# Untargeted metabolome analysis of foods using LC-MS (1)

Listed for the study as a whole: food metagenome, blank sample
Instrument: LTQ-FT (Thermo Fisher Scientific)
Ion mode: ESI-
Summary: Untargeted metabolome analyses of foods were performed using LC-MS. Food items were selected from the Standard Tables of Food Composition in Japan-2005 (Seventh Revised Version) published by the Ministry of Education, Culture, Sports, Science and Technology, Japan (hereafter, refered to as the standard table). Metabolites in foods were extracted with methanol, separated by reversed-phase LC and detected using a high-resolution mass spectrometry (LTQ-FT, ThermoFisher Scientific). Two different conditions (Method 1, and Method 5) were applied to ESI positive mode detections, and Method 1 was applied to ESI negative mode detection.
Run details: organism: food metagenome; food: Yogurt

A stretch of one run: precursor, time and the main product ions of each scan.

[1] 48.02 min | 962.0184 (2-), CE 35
MZ: 1906.0856, 1892.9037, 1481.2961, 1446.9482, 951.6201, 944.7509, 943.4394, 932.4642, 931.1431, 886.4701, 842.4525, 656.6220, 616.6522, 589.4773, 561.2210, 530.5247, 432.2564, 431.3843
height: 25, 43, 19, 19, 28, 100, 58, 72, 50, 25, 22, 47, 43, 21, 30, 35, 26, 22

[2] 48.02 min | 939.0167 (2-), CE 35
MZ: 1762.8776, 1570.8392, 1459.8021, 1458.8881, 1439.7200, 1438.7473, 930.7783, 919.1885, 918.3047, 794.7172, 793.8302, 785.6240, 784.8782, 777.0832, 776.2424, 767.8633, 683.5452, 439.3915
height: 13, 13, 25, 35, 18, 21, 61, 16, 100, 18, 84, 18, 77, 15, 76, 14, 12, 23

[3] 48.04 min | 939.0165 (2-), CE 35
MZ: 1762.8782, 1761.8539, 1570.8163, 1569.8379, 1459.8517, 1458.8877, 1439.7025, 1438.6647, 1095.7528, 930.6189, 918.3033, 793.7493, 785.6265, 784.8074, 776.1600, 767.2017, 683.4439, 439.3600
height: 15, 18, 15, 13, 22, 38, 20, 18, 11, 14, 91, 100, 17, 90, 75, 27, 13, 24

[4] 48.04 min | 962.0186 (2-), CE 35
MZ: 1828.4608, 1655.5118, 943.9338, 918.4666, 897.1019, 890.4302, 874.3682, 873.6513, 734.8135, 596.1707, 449.3673
height: 8, 6, 100, 8, 46, 66, 27, 7, 7, 7, 12

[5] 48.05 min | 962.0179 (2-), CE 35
MZ: 944.4666, 943.5258, 939.2852, 931.1876, 886.7405, 810.1634, 743.3475, 710.5307, 657.9958, 656.7593, 547.4813, 541.6489, 501.3792, 500.1799, 498.9503, 432.5396, 410.6243, 313.2573
height: 14, 29, 31, 100, 7, 88, 23, 22, 18, 22, 7, 7, 20, 8, 16, 26, 11, 6

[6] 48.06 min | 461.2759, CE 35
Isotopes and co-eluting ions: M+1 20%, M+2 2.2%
MZ: 330.2135, 329.3401, 243.2788, 242.1208
height: 4, 9, 10, 100

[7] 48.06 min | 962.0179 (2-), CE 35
MZ: 1910.3845, 1654.7014, 944.7419, 938.1546, 902.5182, 897.0601, 793.9517, 740.1241, 735.4415, 685.4519, 654.6210, 624.5803, 461.5249, 326.0593
height: 100, 45, 35, 38, 19, 33, 77, 45, 49, 22, 49, 23, 68, 30

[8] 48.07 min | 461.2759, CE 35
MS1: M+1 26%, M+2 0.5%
MZ: 330.2645, 329.2861, 243.1762, 242.1091, 181.0842
height: 4, 9, 9, 100, 4

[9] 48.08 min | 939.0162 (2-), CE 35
MZ: 1762.9377, 1460.8275, 1459.7983, 1458.8024, 1439.6882, 1438.6941, 931.1199, 930.5135, 919.1121, 918.3423, 794.6211, 793.8382, 785.7457, 784.7919, 777.0747, 776.3178, 767.2968, 439.3749
height: 16, 16, 33, 33, 26, 26, 23, 29, 42, 100, 21, 95, 35, 78, 20, 90, 22, 22

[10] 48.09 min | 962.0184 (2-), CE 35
MZ: 1898.7537, 1890.0857, 1602.7100, 1487.6696, 1483.9537, 1449.0023, 1355.5670, 1325.6218, 933.5184, 905.1866, 874.4857, 873.1559, 785.8325, 774.9279, 764.5517, 763.5943, 388.3327
height: 54, 28, 11, 23, 11, 18, 39, 13, 22, 76, 48, 17, 12, 14, 100, 13, 18

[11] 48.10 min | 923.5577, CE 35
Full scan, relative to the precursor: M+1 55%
MZ: 902.7425, 773.1266, 639.6325, 525.2823, 462.1503, 456.6778, 399.2238
height: 100, 17, 27, 63, 16, 22, 11

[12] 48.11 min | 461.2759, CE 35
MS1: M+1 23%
MZ: 330.2215, 329.3099, 243.1544, 242.0830
height: 5, 10, 8, 100

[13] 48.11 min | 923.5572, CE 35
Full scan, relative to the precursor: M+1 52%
MZ: 468.5114
height: 100

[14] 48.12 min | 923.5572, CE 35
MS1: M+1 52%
MZ: 462.4857, 461.3642
height: 24, 100

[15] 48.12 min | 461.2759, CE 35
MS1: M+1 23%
MZ: 330.1807, 329.2997, 243.1427, 242.1238
height: 7, 9, 27, 100

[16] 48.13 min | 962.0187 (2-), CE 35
MZ: 1909.0662, 1870.8831, 1333.7614, 1092.4626, 945.4858, 933.0859, 906.0706, 874.8535, 874.2374, 873.6273, 856.9816, 834.6015, 786.3624, 744.6245, 656.1880, 631.4462, 462.5663, 455.4802
height: 19, 11, 12, 72, 17, 15, 100, 30, 25, 10, 12, 61, 10, 17, 39, 22, 18, 10

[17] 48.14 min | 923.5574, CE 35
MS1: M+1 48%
MZ: 905.5759, 900.8057, 893.7843, 879.3367, 729.6974, 684.5321, 468.7641, 298.8640
height: 100, 51, 35, 20, 18, 31, 37, 24

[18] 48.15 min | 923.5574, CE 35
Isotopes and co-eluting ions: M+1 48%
MZ: 807.2966, 265.9488
height: 100, 44

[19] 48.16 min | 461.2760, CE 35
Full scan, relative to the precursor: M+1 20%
MZ: 330.2460, 329.3575, 243.1111, 242.1347
height: 6, 8, 27, 100

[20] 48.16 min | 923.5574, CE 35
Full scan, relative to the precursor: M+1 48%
MZ: 421.5477, 397.3715, 343.1746
height: 22, 100, 41

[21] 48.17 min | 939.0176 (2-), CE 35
MZ: 1763.0919, 1570.9702, 1460.8646, 1459.8868, 1439.7944, 1438.9794, 931.7768, 931.0661, 919.6364, 918.7993, 795.1849, 794.2055, 785.7725, 784.9821, 777.1043, 776.3985, 767.2578, 439.4164
height: 13, 12, 19, 33, 21, 11, 21, 43, 13, 94, 12, 100, 38, 48, 36, 43, 12, 18

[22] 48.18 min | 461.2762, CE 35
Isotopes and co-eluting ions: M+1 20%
MZ: 330.2435, 329.3820, 243.1277, 242.1450
height: 7, 8, 35, 100

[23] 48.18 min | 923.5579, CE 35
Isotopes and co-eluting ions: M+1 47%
MZ: 895.6646, 838.7277, 736.4935, 734.5305, 469.3527
height: 67, 22, 55, 100, 63

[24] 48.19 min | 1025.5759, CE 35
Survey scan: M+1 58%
MZ: 1008.5912, 1007.6062, 990.6832, 897.5773, 896.7230, 894.5621, 784.6160, 684.5090, 671.4916, 667.5256, 666.4477, 654.3769, 556.4419, 555.3895, 543.4189, 370.3645
height: 25, 62, 4, 14, 5, 10, 26, 100, 30, 4, 19, 22, 19, 5, 15, 10

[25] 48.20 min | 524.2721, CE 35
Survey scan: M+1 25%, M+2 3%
MZ: 461.3366
height: 100

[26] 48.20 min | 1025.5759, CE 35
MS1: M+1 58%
MZ: 1009.7030, 1008.6212, 1007.6416, 897.5903, 895.5264, 894.5021, 785.5703, 784.5215, 685.5150, 684.4463, 672.5822, 671.4720, 667.4526, 666.4998, 654.4489, 556.4672, 543.3918, 370.3081
height: 8, 45, 50, 13, 6, 11, 8, 21, 32, 100, 8, 25, 13, 19, 20, 16, 14, 12

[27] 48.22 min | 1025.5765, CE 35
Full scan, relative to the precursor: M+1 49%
MZ: 1008.5586, 1007.5944, 897.6432, 894.5531, 812.5850, 784.5919, 684.4896, 671.4363, 667.4995, 666.4310, 654.4880, 556.5240, 555.4111, 543.3765, 370.3735, 340.2788
height: 22, 55, 15, 9, 5, 19, 100, 24, 6, 16, 18, 14, 6, 12, 13, 4

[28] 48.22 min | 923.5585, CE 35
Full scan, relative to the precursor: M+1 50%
MZ: 864.5540, 692.4003, 461.4465, 456.2249
height: 100, 63, 52, 74

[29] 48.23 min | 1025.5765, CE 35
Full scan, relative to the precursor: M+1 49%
MZ: 1009.7113, 1008.5994, 1007.5916, 897.6638, 894.4928, 785.5229, 784.5117, 685.4183, 684.4557, 672.6105, 671.4457, 667.5128, 666.4482, 655.4297, 654.3585, 556.4790, 543.4023, 370.3754
height: 9, 49, 58, 11, 10, 7, 20, 34, 100, 8, 28, 12, 19, 7, 21, 15, 13, 16

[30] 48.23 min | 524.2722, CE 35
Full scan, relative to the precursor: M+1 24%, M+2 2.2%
MZ: 461.3376
height: 100

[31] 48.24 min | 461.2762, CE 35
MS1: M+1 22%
MZ: 374.2229, 331.2150, 330.3046, 244.1519, 243.1443, 242.1303
height: 5, 8, 15, 33, 100, 71

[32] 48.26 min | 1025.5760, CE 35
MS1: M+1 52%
MZ: 1008.6055, 1007.5837, 897.6482, 894.5328, 812.5627, 784.4631, 684.4486, 671.5279, 667.4723, 666.4559, 654.5259, 556.5265, 555.4839, 543.4181, 443.3361, 370.3153
height: 23, 62, 14, 13, 5, 22, 100, 26, 5, 20, 19, 18, 5, 12, 6, 12

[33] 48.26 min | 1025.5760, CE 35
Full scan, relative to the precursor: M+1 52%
MZ: 1009.6044, 1008.6042, 1007.5967, 897.6587, 894.5035, 785.4886, 784.5298, 685.5106, 684.4564, 672.5663, 671.5009, 667.5087, 666.4835, 655.5576, 654.4738, 556.4879, 543.4119, 370.3641
height: 12, 52, 53, 11, 10, 11, 20, 41, 100, 9, 25, 14, 14, 9, 20, 16, 11, 11

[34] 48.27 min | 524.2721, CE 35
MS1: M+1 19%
MZ: 461.3962
height: 100

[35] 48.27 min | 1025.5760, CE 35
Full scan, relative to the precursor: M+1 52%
MZ: 1010.6157, 1009.6282, 1008.6072, 898.5962, 895.4713, 786.4857, 785.5056, 686.5878, 685.4900, 684.5332, 672.4899, 671.4748, 668.5179, 667.5426, 655.4288, 557.4376, 556.4395, 370.3168
height: 20, 88, 75, 16, 16, 17, 24, 48, 100, 58, 29, 18, 13, 23, 26, 17, 17, 13

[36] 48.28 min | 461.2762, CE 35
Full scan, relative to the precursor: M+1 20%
MZ: 331.2003, 330.2839, 244.1451, 243.1333, 242.0837, 181.0975
height: 10, 11, 33, 100, 54, 4

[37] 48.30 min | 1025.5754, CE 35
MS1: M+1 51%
MZ: 1010.6462, 1009.6106, 1008.5959, 899.5841, 898.5927, 786.5101, 785.5209, 686.5729, 685.4803, 684.4052, 673.5243, 672.4920, 671.5012, 668.5579, 667.4806, 655.5079, 557.4783, 556.4042
height: 26, 78, 48, 16, 16, 19, 22, 53, 100, 40, 19, 20, 13, 19, 15, 19, 16, 16

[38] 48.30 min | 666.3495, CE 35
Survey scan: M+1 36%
MZ: 461.4430
height: 100

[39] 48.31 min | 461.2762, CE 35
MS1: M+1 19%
MZ: 331.1717, 330.3012, 244.1368, 243.1268, 242.1374
height: 6, 12, 20, 100, 58

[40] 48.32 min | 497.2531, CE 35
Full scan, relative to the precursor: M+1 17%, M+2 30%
MZ: 461.4063
height: 100

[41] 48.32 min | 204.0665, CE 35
MZ: 186.0797, 157.9767, 142.0336, 115.9425
height: 100, 84, 9, 10

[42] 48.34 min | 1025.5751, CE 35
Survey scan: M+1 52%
MZ: 1010.5969, 1009.5972, 1008.6340, 899.5491, 898.5630, 895.5096, 786.5853, 785.6171, 686.5426, 685.4592, 684.5618, 672.4712, 671.4953, 668.4551, 667.5891, 655.4961, 654.7766, 557.4233
height: 29, 100, 51, 13, 13, 13, 16, 18, 62, 84, 46, 23, 18, 13, 16, 14, 18, 16

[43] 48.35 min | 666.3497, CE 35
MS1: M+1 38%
MZ: 647.9798, 570.4887, 461.3059
height: 7, 4, 100

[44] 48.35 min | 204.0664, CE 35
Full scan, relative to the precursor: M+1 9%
MZ: 185.9770, 157.9807, 142.0322, 115.9390
height: 100, 88, 9, 13

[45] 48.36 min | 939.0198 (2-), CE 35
MZ: 1460.9222, 1459.9351, 1459.3027, 1458.6984, 1438.7678, 931.2145, 930.4998, 919.1659, 918.3275, 793.8727, 785.6368, 784.7294, 776.6552, 775.9332, 767.2436, 740.5104, 683.5504, 439.3603
height: 20, 22, 21, 24, 25, 22, 26, 17, 100, 95, 35, 81, 58, 45, 20, 17, 20, 26

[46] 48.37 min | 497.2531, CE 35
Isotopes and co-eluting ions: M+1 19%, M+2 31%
MZ: 461.3575
height: 100

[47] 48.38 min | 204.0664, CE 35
MZ: 186.0817, 157.9728, 142.0770, 116.0330
height: 100, 85, 10, 12

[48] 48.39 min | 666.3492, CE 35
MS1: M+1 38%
MZ: 628.9146, 576.4694, 575.6703, 568.3145, 464.0341, 461.3799
height: 5, 10, 7, 8, 7, 100

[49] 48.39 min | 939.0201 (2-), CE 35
MZ: 1762.9690, 1761.9299, 1570.8514, 1459.8560, 1458.8429, 1439.7515, 1438.6927, 930.8220, 918.6672, 917.9390, 794.1673, 793.5193, 784.7795, 776.0623, 767.5049, 683.4789, 654.6491, 439.3694
height: 16, 32, 16, 34, 44, 21, 38, 33, 59, 81, 38, 58, 100, 88, 26, 15, 15, 30

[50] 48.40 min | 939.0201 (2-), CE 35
MZ: 1761.9807, 1569.9432, 1459.8439, 1458.8400, 1439.8319, 1438.7074, 930.7668, 919.1827, 918.3901, 794.2574, 793.5614, 785.6318, 784.8887, 776.2550, 767.7796, 683.5584, 653.9580, 439.4282
height: 19, 20, 31, 29, 18, 22, 31, 20, 100, 62, 41, 32, 71, 90, 17, 21, 24, 22

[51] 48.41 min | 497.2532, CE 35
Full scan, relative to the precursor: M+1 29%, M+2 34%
MZ: 461.3592
height: 100

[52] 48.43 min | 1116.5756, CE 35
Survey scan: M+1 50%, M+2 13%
MZ: 1098.6930, 1086.5278, 1056.6716
height: 9, 100, 7

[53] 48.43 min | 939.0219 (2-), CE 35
MZ: 1571.0198, 1569.8312, 1459.9354, 1458.8062, 1438.7400, 1096.3521, 930.5938, 918.3935, 903.7318, 794.6771, 793.7696, 785.7338, 784.9050, 777.0750, 776.2141, 767.3356, 683.5498, 439.5246
height: 13, 11, 30, 21, 18, 15, 23, 100, 13, 12, 64, 16, 46, 11, 71, 14, 11, 15

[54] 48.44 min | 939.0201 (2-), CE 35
MZ: 1762.7985, 1761.9720, 1570.9728, 1459.7946, 1458.6735, 1438.7340, 922.1984, 918.3488, 848.9754, 794.1603, 793.5583, 784.7065, 776.0319, 768.0967, 729.2785, 683.5343, 654.0305, 439.5038
height: 17, 15, 16, 23, 38, 29, 15, 100, 12, 28, 40, 70, 38, 11, 25, 17, 25, 17

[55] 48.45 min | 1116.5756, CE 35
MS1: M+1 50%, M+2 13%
MZ: 1099.5942, 1098.6676, 1087.5946, 1086.5483, 1057.6693, 1056.6281
height: 9, 14, 94, 100, 5, 5

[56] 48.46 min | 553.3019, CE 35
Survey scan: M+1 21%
MZ: 535.5950, 534.8155, 530.4896, 517.1486, 515.2987, 509.3400, 507.2269, 479.3475, 473.5509, 463.1293, 447.2311, 406.3790, 293.3247, 276.1241, 242.1235, 208.1849, 180.1205, 163.0311
height: 27, 26, 9, 7, 61, 100, 38, 8, 7, 55, 12, 8, 44, 14, 7, 22, 77, 20

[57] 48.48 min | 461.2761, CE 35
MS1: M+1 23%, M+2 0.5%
MZ: 330.2287, 329.2753, 243.1808, 242.0919, 198.0748, 181.0732
height: 5, 9, 10, 100, 5, 4

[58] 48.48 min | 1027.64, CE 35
MZ: 1010.7036, 1009.7340, 993.6782, 992.9309, 913.7444, 896.5553, 879.6461, 878.7617, 861.6193, 835.6366, 818.5850, 800.7495, 686.4938, 685.5394, 550.5200
height: 100, 10, 42, 5, 12, 22, 6, 14, 5, 4, 6, 7, 6, 6, 7

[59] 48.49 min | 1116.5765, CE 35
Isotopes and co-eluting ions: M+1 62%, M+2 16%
MZ: 1098.5208, 1086.6570, 1056.6481
height: 9, 100, 6

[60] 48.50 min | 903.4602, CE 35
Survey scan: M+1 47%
MZ: 885.4467, 841.4478, 738.4279, 733.5365, 694.5407, 527.3652, 489.3262, 374.2628
height: 100, 10, 14, 12, 7, 17, 10, 33

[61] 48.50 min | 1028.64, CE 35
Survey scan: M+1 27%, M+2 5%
MZ: 1011.6991, 1010.6719, 1009.9639, 994.6312, 993.6423, 914.7179, 913.7174, 897.6199, 896.5317, 880.5967, 879.4993, 878.6279, 862.6337, 852.5811, 819.4932, 800.5837, 686.5275, 550.5212
height: 81, 100, 11, 40, 38, 9, 9, 22, 31, 11, 22, 7, 7, 7, 9, 11, 6, 12

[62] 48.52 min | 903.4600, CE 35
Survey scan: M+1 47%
MZ: 885.4515, 841.6063, 738.3604, 733.4858, 694.3878, 527.3369, 489.4175, 374.2231
height: 100, 7, 14, 10, 6, 16, 13, 29

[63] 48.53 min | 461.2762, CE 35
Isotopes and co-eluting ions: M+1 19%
MZ: 330.1801, 329.3515, 243.1864, 242.0903
height: 5, 8, 8, 100

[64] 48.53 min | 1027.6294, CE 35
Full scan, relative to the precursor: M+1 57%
MZ: 1010.5814, 1008.6744, 993.5974, 913.7413, 896.5519, 879.5242, 878.5610, 861.5269, 852.6669, 818.5369, 800.6261, 686.4934, 685.5337, 550.4110
height: 100, 4, 34, 14, 32, 10, 9, 6, 5, 5, 7, 6, 4, 5

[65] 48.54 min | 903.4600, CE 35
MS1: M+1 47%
MZ: 886.5085, 885.4482, 841.5964, 739.3774, 738.4150, 733.3954, 694.5162, 528.4623, 527.3994, 489.3008, 375.3749, 374.2564
height: 45, 100, 7, 4, 15, 12, 6, 6, 17, 16, 6, 37

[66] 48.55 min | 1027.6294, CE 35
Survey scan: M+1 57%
MZ: 1011.6210, 1010.6614, 1009.7992, 994.6088, 993.5989, 914.7693, 913.5723, 897.6442, 896.5084, 880.6654, 879.5790, 878.5420, 862.6964, 835.6282, 819.7583, 801.6604, 800.6667, 669.3891
height: 100, 61, 8, 47, 24, 10, 8, 26, 22, 9, 14, 8, 7, 7, 9, 8, 7, 7

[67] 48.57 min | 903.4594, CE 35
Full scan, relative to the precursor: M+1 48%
MZ: 885.4477, 841.6062, 738.3426, 733.4591, 694.5096, 527.3467, 489.3223, 374.3229
height: 100, 8, 12, 9, 6, 17, 14, 27

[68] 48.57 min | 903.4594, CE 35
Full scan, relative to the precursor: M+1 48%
MZ: 886.4820, 885.4433, 842.5960, 841.5908, 739.3932, 738.3988, 734.5069, 733.3998, 694.4540, 528.4484, 527.3851, 490.3399, 489.3426, 375.3305, 374.2443
height: 65, 100, 5, 7, 8, 14, 5, 10, 7, 7, 17, 6, 15, 9, 40

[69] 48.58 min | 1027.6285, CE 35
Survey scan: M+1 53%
MZ: 1010.6693, 1010.0103, 993.6071, 913.6758, 896.5497, 879.5734, 878.7378, 861.5271, 852.6310, 834.6517, 818.4728, 800.6764, 782.4777, 686.5228, 669.4888, 550.4760
height: 100, 21, 62, 18, 40, 15, 13, 8, 9, 5, 7, 10, 5, 6, 6, 8

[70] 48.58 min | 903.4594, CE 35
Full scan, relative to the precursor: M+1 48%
MZ: 887.6132, 886.4810, 842.5508, 739.4488, 734.4520, 695.4193, 529.3662, 528.3893, 527.3546, 490.3317, 489.4321, 376.3723, 375.2198, 374.2354
height: 41, 100, 7, 11, 10, 5, 5, 11, 8, 11, 7, 4, 16, 18

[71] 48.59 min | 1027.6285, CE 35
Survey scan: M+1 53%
MZ: 1011.5840, 1010.6680, 1009.9519, 994.6378, 993.5925, 914.7738, 913.6487, 897.6200, 896.5721, 880.5789, 879.5781, 878.6313, 861.5444, 835.5588, 818.5946, 800.6414, 669.5149, 550.3619
height: 92, 100, 9, 41, 49, 9, 14, 21, 39, 12, 20, 11, 8, 9, 9, 8, 8, 9

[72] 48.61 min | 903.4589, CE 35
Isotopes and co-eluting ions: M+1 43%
MZ: 886.5263, 885.4844, 842.5468, 739.4074, 738.3706, 734.5372, 733.4262, 694.4931, 528.4105, 527.3575, 489.4003, 375.2484, 374.2198
height: 44, 100, 4, 4, 14, 5, 13, 7, 7, 17, 14, 7, 31

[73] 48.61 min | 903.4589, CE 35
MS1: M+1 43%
MZ: 887.5573, 886.4972, 842.5268, 740.4771, 739.5369, 738.5580, 734.4639, 695.5034, 529.5163, 528.4050, 527.4520, 490.3214, 489.2855, 375.2263, 374.2291
height: 47, 100, 6, 5, 11, 5, 12, 5, 5, 13, 9, 10, 7, 18, 23

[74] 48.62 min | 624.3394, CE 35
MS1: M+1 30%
MZ: 580.3986, 553.4672, 536.4015, 518.3122, 493.3685, 492.3755, 406.3216, 399.2657, 362.3662, 354.1499, 347.2160, 329.1743, 311.3702, 293.1895, 266.1716, 242.2596, 234.1208, 180.1296
height: 58, 13, 19, 24, 7, 100, 42, 30, 19, 7, 30, 15, 9, 25, 8, 8, 95, 21
